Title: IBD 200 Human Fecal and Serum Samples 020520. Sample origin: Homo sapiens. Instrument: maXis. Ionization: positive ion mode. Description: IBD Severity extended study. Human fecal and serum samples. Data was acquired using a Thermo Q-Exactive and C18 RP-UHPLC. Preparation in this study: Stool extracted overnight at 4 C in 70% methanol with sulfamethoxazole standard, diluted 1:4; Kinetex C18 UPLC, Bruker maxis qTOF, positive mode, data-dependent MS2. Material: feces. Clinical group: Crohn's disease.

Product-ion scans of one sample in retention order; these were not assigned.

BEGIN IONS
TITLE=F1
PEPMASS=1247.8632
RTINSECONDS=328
426.3197 4
427.3232 3
431.2764 28
432.2799 8
632.4129 2
817.5811 6
818.5867 9
819.5886 3
835.6125 4
839.5653 100
840.5694 52
841.5721 15
842.5755 2
855.5290 2
END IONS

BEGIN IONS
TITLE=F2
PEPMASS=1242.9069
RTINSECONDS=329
373.2727 5
426.3212 21
427.3235 6
431.2758 21
432.2801 5
632.4141 3
632.9136 2
817.5822 32
818.5860 18
819.5912 5
834.6086 18
835.6114 9
836.6190 3
839.5661 100
840.5679 32
841.5726 3
END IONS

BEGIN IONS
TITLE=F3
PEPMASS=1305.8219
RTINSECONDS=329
489.2346 33
490.2361 8
491.2327 8
492.2301 2
839.5629 5
840.5678 9
841.5746 3
861.5507 7
862.5473 4
897.5248 100
898.5276 46
899.5258 44
900.5247 20
901.5226 4
END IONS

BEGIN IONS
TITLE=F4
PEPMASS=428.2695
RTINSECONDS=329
159.1149 3
213.1645 3
245.1514 5
319.2396 2
337.2513 4
355.2620 100
356.2651 22
357.2664 3
373.2710 12
374.2741 4
END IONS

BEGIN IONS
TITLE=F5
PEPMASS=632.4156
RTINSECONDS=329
177.1183 3
221.0806 3
223.0966 3
225.0710 4
245.1515 4
251.1242 3
281.1379 3
297.1179 3
337.2592 3
355.2623 100
356.2650 34
373.2732 46
374.2735 19
401.2521 4
401.7552 3
410.2560 14
419.2598 4
419.7721 5
420.2665 4
428.2640 10
428.7662 7
429.2736 2
431.2766 29
432.2827 8
437.2708 6
437.7803 3
447.2421 8
448.2374 3
449.2939 3
465.2467 13
466.2606 2
614.9102 3
615.4031 2
623.4075 4
623.9123 4
630.3648 2
END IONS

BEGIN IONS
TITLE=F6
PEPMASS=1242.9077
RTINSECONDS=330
373.2736 5
426.3210 24
427.3253 3
431.2760 27
432.2786 4
817.5849 27
818.5891 18
819.5850 7
834.6076 17
835.6164 6
836.6258 2
839.5656 100
840.5693 30
841.5750 5
END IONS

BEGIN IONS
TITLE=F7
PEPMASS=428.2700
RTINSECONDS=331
159.1144 3
199.1472 3
213.1649 5
227.1799 3
245.1527 4
247.1653 3
319.2464 3
337.2531 6
355.2622 100
356.2644 24
357.2687 3
373.2714 14
374.2744 3
413.3033 9
END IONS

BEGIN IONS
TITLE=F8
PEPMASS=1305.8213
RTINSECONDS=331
489.2358 31
490.2373 10
490.3341 4
491.2319 4
492.2323 5
839.5716 9
840.5665 10
841.5737 6
861.5431 6
862.5571 4
897.4404 3
897.5261 100
897.6041 9
898.5312 53
899.5267 45
899.6000 7
900.5272 23
END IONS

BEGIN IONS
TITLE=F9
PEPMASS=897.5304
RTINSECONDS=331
409.1577 2
431.2766 15
432.2753 4
447.2493 3
449.2909 3
453.2575 6
487.2976 4
488.3032 4
489.2339 100
489.3177 31
490.2410 29
490.3256 10
491.2318 23
491.3296 4
492.2368 9
493.2323 3
502.2040 2
759.4019 2
855.5493 2
857.5299 3
861.5398 4
863.5497 3
897.5228 4
END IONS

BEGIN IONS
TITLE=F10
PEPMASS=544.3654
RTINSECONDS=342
109.0653 7
137.0599 6
181.0825 6
237.1138 10
413.2683 10
414.2648 6
431.2762 8
511.3015 19
544.3625 100
END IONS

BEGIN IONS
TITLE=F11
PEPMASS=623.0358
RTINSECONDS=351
289.9450 5
290.9260 4
291.9344 5
331.9515 5
351.9625 5
393.9698 12
413.9743 10
415.9720 14
455.9861 15
475.9931 15
477.9910 32
540.0054 99
541.0119 11
558.0153 22
623.0311 100
END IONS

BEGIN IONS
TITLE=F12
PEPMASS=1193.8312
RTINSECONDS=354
413.2660 100
414.2682 22
415.2752 5
803.5429 39
804.5469 17
805.5535 4
END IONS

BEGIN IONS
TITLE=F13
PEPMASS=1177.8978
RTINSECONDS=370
339.2671 2
357.2777 100
358.2813 26
359.2847 4
375.2883 37
376.2916 9
393.2991 9
394.3037 2
749.5710 4
750.5769 2
767.5823 2
785.5928 20
786.5964 11
787.5991 3
END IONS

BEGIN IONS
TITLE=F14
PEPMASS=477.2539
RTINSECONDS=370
123.0404 2
395.2235 31
396.2295 7
413.2376 40
414.2403 11
415.2410 3
431.2454 100
432.2521 27
433.2498 6
449.2554 87
450.2621 18
451.2582 4
467.2683 6
468.2708 5
END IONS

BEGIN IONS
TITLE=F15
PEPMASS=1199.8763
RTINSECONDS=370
357.2777 4
415.2809 100
416.2847 25
417.2884 4
433.2917 10
434.2953 2
611.4275 9
611.9304 7
612.4283 3
807.5748 26
808.5780 15
809.5815 5
END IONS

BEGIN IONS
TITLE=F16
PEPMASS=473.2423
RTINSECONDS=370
161.1318 3
197.0778 6
291.1519 4
395.2304 27
396.2317 4
413.2368 48
414.2429 6
415.2773 6
431.2461 91
432.2502 14
433.2559 3
449.2567 100
450.2578 12
467.2599 15
END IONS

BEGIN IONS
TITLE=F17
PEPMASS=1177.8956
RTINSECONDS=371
339.2675 2
357.2780 100
358.2814 25
359.2847 3
375.2886 37
376.2918 10
393.2993 9
394.3027 2
749.5715 4
750.5753 2
767.5825 2
785.5928 24
786.5973 12
787.6015 3
END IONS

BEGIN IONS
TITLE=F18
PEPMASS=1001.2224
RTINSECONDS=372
357.2769 61
358.2823 21
359.2850 4
375.2894 4
415.2813 64
416.2863 19
433.2864 6
590.4070 6
590.9089 8
591.4098 5
599.4131 4
599.9145 5
611.4268 100
611.9283 69
612.4316 31
612.9294 8
769.0360 6
769.5543 3
777.5474 7
778.0589 4
778.5656 4
786.5516 6
787.0580 15
787.5377 9
788.0594 4
795.5626 7
796.0687 16
796.5586 6
797.0737 3
804.5692 12
805.0678 17
805.5287 14
806.5330 5
807.5725 24
808.5806 11
841.5416 4
END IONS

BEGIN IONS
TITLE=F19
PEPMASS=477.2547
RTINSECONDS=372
357.2788 5
395.2243 35
396.2336 9
413.2372 33
414.2392 16
415.2373 3
415.2741 2
431.2473 100
432.2494 27
433.2462 4
449.2582 82
450.2609 25
451.2660 6
452.2696 3
467.2680 8
468.2690 2
END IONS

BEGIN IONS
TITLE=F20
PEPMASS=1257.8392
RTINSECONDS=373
415.2821 12
416.2864 5
434.3004 2
473.2383 100
474.2433 30
475.2379 19
476.2390 8
807.5774 9
808.5780 9
809.5809 2
862.5817 2
865.5345 64
866.5383 35
867.5365 29
868.5403 14
869.5072 2
869.5453 3
END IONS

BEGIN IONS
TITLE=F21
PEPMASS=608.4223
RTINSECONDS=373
111.0784 2
123.0396 2
197.0773 5
217.1930 3
235.1670 3
275.1945 4
311.1510 2
339.2695 6
355.2788 3
357.2766 100
358.2789 24
359.2838 9
367.2386 2
415.2808 25
416.2861 4
431.2409 13
432.2463 6
433.2911 8
449.2575 24
450.2599 8
467.2623 4
605.2903 4
606.2792 3
END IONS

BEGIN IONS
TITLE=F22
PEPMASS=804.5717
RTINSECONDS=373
357.2775 10
358.2801 4
375.2901 2
415.2813 100
416.2852 18
433.2926 11
434.2945 2
END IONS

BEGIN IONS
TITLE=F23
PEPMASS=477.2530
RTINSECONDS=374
80.9473 5
82.9457 5
93.0653 3
137.0569 5
249.1856 3
357.2770 4
395.2238 32
396.2269 6
413.1647 2
413.2341 36
414.2356 13
415.2875 4
431.2459 100
432.2485 25
433.2519 5
437.2618 3
449.2576 85
450.2564 21
451.2550 4
467.2700 12
468.2697 3
475.2636 3
END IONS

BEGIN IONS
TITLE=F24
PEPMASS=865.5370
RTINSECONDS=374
80.9464 7
140.0686 5
253.1045 6
345.1646 4
355.0913 5
357.2751 8
415.2806 27
416.2923 7
455.2118 5
469.2292 5
473.2403 100
474.2406 21
475.1405 5
475.2423 43
476.2608 6
861.4305 4
END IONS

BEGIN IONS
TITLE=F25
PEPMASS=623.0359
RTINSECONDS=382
331.9501 7
373.9667 4
393.9715 16
413.9753 7
415.9708 9
455.9889 14
457.9808 6
475.9919 14
477.9925 26
540.0062 83
541.0092 7
558.0148 28
623.0316 100
END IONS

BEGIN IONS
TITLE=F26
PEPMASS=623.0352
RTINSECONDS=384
269.9342 4
331.9510 5
351.9612 4
393.9709 17
413.9779 13
415.9704 11
455.9861 12
457.9832 5
475.9922 19
477.9885 34
540.0045 100
541.0095 11
558.0163 23
559.0222 5
623.0314 98
END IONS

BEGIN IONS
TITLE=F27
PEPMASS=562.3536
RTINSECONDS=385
165.0919 3
188.0667 19
259.1278 4
325.1237 3
396.2892 4
544.3339 8
545.3409 3
562.3516 100
END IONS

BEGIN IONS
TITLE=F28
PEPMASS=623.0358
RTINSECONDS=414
125.9907 4
269.9410 4
289.9432 8
331.9535 7
333.9435 4
351.9612 6
353.9571 5
393.9706 19
394.9695 4
395.9630 5
413.9803 16
415.9691 13
455.9904 16
457.9818 5
475.9920 20
477.9892 28
478.9858 5
540.0057 89
541.0126 9
558.0179 25
623.0323 100
END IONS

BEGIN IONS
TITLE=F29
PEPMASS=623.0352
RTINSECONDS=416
269.9330 4
289.9369 5
291.9377 4
331.9544 8
333.9474 4
351.9614 5
353.9514 6
373.9670 5
393.9706 19
413.9780 7
415.9727 13
455.9871 13
457.9802 5
475.9930 14
477.9897 30
540.0033 74
541.0096 12
558.0161 23
559.0156 4
623.0316 100
END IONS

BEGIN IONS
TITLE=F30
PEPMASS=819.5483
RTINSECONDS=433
197.0762 3
499.2416 2
744.5241 2
819.5380 100
END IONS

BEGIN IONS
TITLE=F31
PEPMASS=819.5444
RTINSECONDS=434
224.0916 1
237.1416 1
503.3080 1
726.5124 1
744.5343 2
745.5285 1
762.5469 2
819.5394 100
END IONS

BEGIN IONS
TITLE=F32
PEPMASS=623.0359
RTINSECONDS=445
289.9459 9
331.9493 7
349.9646 4
351.9567 8
353.9582 7
393.9700 15
395.9640 6
413.9759 12
415.9696 8
455.9888 11
475.9919 15
477.9879 34
478.9925 6
540.0043 88
541.0067 8
558.0176 33
559.0153 5
623.0314 100
END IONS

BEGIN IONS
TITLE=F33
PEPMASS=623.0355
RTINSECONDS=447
289.9388 6
331.9522 10
351.9579 5
353.9533 4
393.9694 14
395.9680 5
413.9775 14
415.9737 14
455.9865 15
457.9828 8
475.9923 15
477.9893 36
478.9799 4
540.0062 88
541.0107 9
558.0179 27
623.0316 100
END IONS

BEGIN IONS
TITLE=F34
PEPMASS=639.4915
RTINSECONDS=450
123.0387 4
321.2094 12
322.2125 5
339.2198 100
340.2230 20
341.2271 3
343.2205 3
345.2383 8
357.2309 72
358.2342 19
359.2343 3
375.2430 23
376.2422 5
639.4841 20
END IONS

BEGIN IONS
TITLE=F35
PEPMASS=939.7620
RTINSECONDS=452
339.2211 5
345.2364 45
357.2313 7
639.4880 100
640.4921 36
641.4910 9
END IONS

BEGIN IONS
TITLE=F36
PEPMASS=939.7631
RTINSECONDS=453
123.0445 2
323.2555 3
339.2144 5
345.2360 49
346.2408 3
357.2307 7
375.2459 2
639.4880 100
639.5746 2
640.4922 41
641.4919 8
643.4888 2
936.5770 2
END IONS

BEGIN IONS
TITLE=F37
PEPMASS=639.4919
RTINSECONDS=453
123.0386 6
153.0553 4
179.0649 3
197.0777 5
207.1007 3
267.2271 3
277.1468 3
321.2090 21
322.2177 7
337.1595 3
339.1372 5
339.2193 90
340.2241 30
341.2234 6
345.2421 5
347.2202 3
349.1563 3
357.2296 100
358.2355 24
359.2372 3
375.2419 24
376.2494 7
639.4901 21
END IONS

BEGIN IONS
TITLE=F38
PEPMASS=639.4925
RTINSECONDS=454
123.0392 9
137.0554 6
139.0797 5
195.0960 6
287.0788 6
287.1225 6
321.2090 41
339.2210 96
340.2206 12
345.2401 18
357.2325 100
358.2311 33
359.2333 7
375.2385 34
376.2470 15
548.4290 6
639.4962 21
END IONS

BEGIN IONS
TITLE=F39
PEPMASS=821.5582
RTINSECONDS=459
175.1112 4
179.0671 4
181.0800 4
226.9488 4
227.0773 4
281.1024 5
345.2295 4
351.1750 4
821.5545 100
END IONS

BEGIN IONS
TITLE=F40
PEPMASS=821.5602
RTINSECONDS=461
355.2645 2
356.2654 1
373.2752 1
729.5424 1
746.5333 1
821.5560 100
END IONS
